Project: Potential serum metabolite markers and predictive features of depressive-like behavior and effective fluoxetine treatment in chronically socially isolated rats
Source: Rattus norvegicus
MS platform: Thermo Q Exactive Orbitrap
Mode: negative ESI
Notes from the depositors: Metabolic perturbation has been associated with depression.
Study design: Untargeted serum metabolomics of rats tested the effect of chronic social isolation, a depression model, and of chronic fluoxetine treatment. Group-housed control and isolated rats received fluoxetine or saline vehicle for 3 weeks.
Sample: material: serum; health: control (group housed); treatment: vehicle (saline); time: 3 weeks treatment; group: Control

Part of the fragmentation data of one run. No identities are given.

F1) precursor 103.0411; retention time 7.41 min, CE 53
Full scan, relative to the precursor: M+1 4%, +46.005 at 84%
peak_mz | Abund
57.0344 | 75
59.0137 | 100
69.0520 | 29
73.0294 | 46
91.9722 | 94
91.9783 | 59
103.0411 | 91

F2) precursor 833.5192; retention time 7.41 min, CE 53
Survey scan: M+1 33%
peak_mz | Abund
78.9593 | 100
98.0049 | 18
136.1089 | 17
284.9678 | 16
358.0938 | 21
833.5170 | 32

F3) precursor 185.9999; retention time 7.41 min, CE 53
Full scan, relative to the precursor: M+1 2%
peak_mz | Abund
79.9578 | 100
93.0357 | 20
105.9990 | 8
114.0260 | 15
181.8554 | 10

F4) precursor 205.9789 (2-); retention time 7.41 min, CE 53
peak_mz | Abund
68.8265 | 7
79.6139 | 7
79.9578 | 100
107.6601 | 8
137.2970 | 7
166.0013 | 54
195.0457 | 15
251.0359 | 8
252.0421 | 45
386.1915 | 10

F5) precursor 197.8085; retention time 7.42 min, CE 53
peak_mz | Abund
91.9736 | 61
102.8967 | 30
162.8405 | 100
197.8094 | 70

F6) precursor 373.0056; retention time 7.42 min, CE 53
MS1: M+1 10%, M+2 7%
peak_mz | Abund
57.8998 | 10
59.0804 | 10
79.9579 | 15
91.9744 | 28
122.0387 | 15
129.9156 | 12
213.0925 | 100
216.2064 | 13
293.0496 | 37
315.0597 | 13

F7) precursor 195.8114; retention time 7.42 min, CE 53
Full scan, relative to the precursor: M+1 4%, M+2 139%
peak_mz | Abund
53.0509 | 11
59.0241 | 14
156.0429 | 15
160.8432 | 100
195.8120 | 26

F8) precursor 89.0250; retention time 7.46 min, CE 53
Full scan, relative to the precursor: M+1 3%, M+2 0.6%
peak_mz | Abund
71.0138 | 4
87.0093 | 2
89.0251 | 100

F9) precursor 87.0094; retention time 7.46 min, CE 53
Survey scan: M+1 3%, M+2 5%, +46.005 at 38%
peak_mz | Abund
50.9001 | 22
51.7410 | 23
58.5725 | 21
65.5331 | 24
87.0094 | 100

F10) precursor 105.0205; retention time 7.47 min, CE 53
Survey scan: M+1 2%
peak_mz | Abund
59.0138 | 23
59.0164 | 3
72.9931 | 32
75.0090 | 36
105.0205 | 100

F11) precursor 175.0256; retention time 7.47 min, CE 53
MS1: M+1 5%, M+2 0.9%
peak_mz | Abund
62.9005 | 8
69.0349 | 10
87.0094 | 100
136.8840 | 10

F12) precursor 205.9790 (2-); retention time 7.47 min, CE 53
peak_mz | Abund
79.9576 | 100
91.0196 | 6
132.0234 | 5
166.0014 | 29
166.5025 | 17
195.0461 | 10
223.0408 | 5
224.0446 | 5
252.0427 | 20
253.0467 | 10
